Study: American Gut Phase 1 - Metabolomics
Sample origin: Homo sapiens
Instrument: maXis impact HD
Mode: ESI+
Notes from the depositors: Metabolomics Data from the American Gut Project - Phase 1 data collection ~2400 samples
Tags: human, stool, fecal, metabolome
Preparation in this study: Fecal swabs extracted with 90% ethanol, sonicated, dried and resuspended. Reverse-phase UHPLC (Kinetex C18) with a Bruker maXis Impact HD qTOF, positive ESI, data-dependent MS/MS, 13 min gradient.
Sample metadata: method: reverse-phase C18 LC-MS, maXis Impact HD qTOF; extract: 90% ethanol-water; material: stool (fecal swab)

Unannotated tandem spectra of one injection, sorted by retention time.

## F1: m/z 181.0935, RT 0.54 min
```
113.967 → 12
117.943 → 11
141.955 → 20
141.971 → 11
163.089 → 46
163.148 → 18
164.048 → 12
170.071 → 13
170.968 → 11
181.096 → 100
```

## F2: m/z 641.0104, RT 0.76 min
```
235.057 → 44
268.081 → 40
302.895 → 32
393.981 → 32
482.892 → 34
503.153 → 49
546.128 → 50
565.936 → 44
602.020 → 100
619.235 → 46
```

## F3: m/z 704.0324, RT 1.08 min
```
341.954 → 13
364.419 → 16
453.987 → 8
569.785 → 10
573.965 → 10
586.890 → 9
588.110 → 11
602.023 → 11
619.518 → 13
644.009 → 100
```

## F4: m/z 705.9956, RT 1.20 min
```
84.911 → 14
208.969 → 9
272.993 → 11
406.063 → 14
605.490 → 13
623.032 → 10
629.978 → 13
644.015 → 100
645.001 → 12
646.049 → 11
```

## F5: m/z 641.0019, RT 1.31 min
```
242.950 → 20
374.869 → 22
426.955 → 18
484.058 → 20
484.853 → 18
502.135 → 18
518.003 → 41
562.013 → 21
610.865 → 19
641.005 → 100
```

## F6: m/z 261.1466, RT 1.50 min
```
86.097 → 40
132.099 → 100
133.105 → 26
183.132 → 26
199.118 → 27
199.171 → 27
237.206 → 55
245.124 → 50
246.054 → 33
256.889 → 44
```

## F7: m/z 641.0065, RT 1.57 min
```
269.051 → 15
370.060 → 15
511.991 → 14
523.199 → 17
550.782 → 11
601.972 → 12
602.020 → 25
607.441 → 14
622.027 → 25
641.001 → 100
```

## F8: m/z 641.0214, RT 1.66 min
```
288.121 → 34
393.968 → 36
414.866 → 32
424.941 → 37
524.093 → 28
545.509 → 51
602.019 → 100
622.048 → 34
637.966 → 38
639.474 → 38
```

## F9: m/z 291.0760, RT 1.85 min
```
121.106 → 8
133.015 → 7
134.921 → 8
135.080 → 7
192.919 → 6
195.066 → 9
251.133 → 6
289.089 → 100
289.139 → 11
291.077 → 38
```

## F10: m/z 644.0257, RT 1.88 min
```
81.035 → 48
298.052 → 49
321.062 → 59
377.361 → 56
393.969 → 62
394.971 → 48
480.502 → 46
581.122 → 52
602.022 → 100
642.007 → 67
```

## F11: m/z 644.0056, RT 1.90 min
```
365.145 → 8
463.060 → 7
530.867 → 8
556.009 → 7
568.149 → 6
572.350 → 6
602.027 → 7
622.034 → 7
640.997 → 15
644.009 → 100
```

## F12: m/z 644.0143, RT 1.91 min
```
322.950 → 10
349.018 → 10
478.744 → 11
531.887 → 10
542.030 → 10
568.762 → 10
597.895 → 13
602.012 → 20
640.997 → 11
644.012 → 100
```

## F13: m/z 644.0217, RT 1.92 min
```
228.913 → 4
519.695 → 3
592.916 → 4
602.021 → 13
603.029 → 4
610.930 → 6
640.884 → 3
641.004 → 17
641.501 → 8
644.013 → 100
```

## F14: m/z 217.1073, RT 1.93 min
```
115.086 → 45
121.062 → 65
143.088 → 92
155.971 → 100
170.970 → 72
181.123 → 60
193.947 → 47
198.055 → 52
215.021 → 72
```

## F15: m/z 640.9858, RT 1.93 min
```
314.046 → 27
413.943 → 27
471.107 → 23
472.504 → 22
487.001 → 27
518.015 → 24
528.031 → 21
597.832 → 24
602.020 → 100
622.030 → 31
```

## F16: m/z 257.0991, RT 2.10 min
```
121.065 → 11
131.989 → 11
140.067 → 12
171.003 → 13
174.992 → 10
205.008 → 9
214.865 → 9
227.100 → 9
250.935 → 11
257.100 → 100
```

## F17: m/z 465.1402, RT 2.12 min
```
159.040 → 9
166.029 → 10
186.086 → 10
195.063 → 9
273.092 → 9
329.085 → 10
358.993 → 9
381.022 → 10
440.946 → 9
465.136 → 100
```

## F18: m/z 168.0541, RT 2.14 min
```
84.960 → 16
102.966 → 8
125.985 → 11
126.046 → 9
126.990 → 5
139.053 → 6
150.055 → 5
154.969 → 5
162.009 → 8
168.054 → 100
```

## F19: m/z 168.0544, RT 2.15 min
```
79.057 → 3
84.959 → 17
133.033 → 5
135.042 → 5
139.052 → 21
144.000 → 4
148.057 → 11
150.829 → 3
151.103 → 3
168.055 → 100
```

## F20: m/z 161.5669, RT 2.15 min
```
100.988 → 9
117.072 → 7
119.002 → 13
126.041 → 20
128.048 → 8
136.047 → 10
137.980 → 12
139.052 → 100
148.056 → 33
149.977 → 6
```

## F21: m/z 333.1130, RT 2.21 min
```
106.046 → 2
146.056 → 2
176.083 → 2
198.990 → 3
246.113 → 2
252.927 → 2
275.111 → 11
278.817 → 3
331.170 → 4
333.116 → 100
```

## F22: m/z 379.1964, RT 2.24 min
```
79.056 → 8
245.066 → 7
266.941 → 7
286.118 → 8
313.842 → 8
327.944 → 8
330.961 → 7
361.152 → 13
377.172 → 7
379.195 → 100
```

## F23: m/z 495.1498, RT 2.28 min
```
89.058 → 5
171.150 → 5
191.076 → 7
301.060 → 5
327.199 → 5
339.210 → 8
369.808 → 7
375.201 → 10
474.091 → 5
495.147 → 100
```

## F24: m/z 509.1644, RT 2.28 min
```
156.077 → 6
173.000 → 7
194.931 → 6
262.154 → 10
325.113 → 6
339.002 → 8
429.175 → 10
489.097 → 6
493.151 → 6
509.163 → 100
```

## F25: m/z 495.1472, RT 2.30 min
```
81.072 → 7
201.094 → 10
203.084 → 7
303.953 → 7
335.106 → 10
340.117 → 10
359.098 → 7
418.998 → 10
450.942 → 10
495.147 → 100
```

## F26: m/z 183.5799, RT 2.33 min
```
126.046 → 27
139.052 → 26
145.016 → 15
148.057 → 12
148.985 → 8
152.067 → 6
159.968 → 16
161.065 → 100
163.030 → 31
181.036 → 15
```

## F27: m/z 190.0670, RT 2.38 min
```
83.086 → 5
111.087 → 6
126.042 → 7
135.051 → 6
139.052 → 20
147.048 → 6
148.063 → 8
161.065 → 45
168.042 → 6
190.070 → 100
```

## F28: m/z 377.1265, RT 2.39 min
```
195.030 → 6
203.058 → 6
301.143 → 6
310.160 → 6
319.088 → 6
319.138 → 100
320.141 → 19
331.137 → 13
353.107 → 7
359.114 → 6
```

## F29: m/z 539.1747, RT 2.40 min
```
124.997 → 13
133.018 → 9
240.017 → 6
274.099 → 9
333.062 → 7
375.153 → 6
404.498 → 11
449.993 → 9
537.228 → 7
539.176 → 100
```

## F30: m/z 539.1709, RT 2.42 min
```
104.940 → 6
229.092 → 5
254.090 → 6
264.149 → 6
377.033 → 8
419.230 → 26
478.582 → 10
485.587 → 7
521.245 → 6
539.176 → 100
```
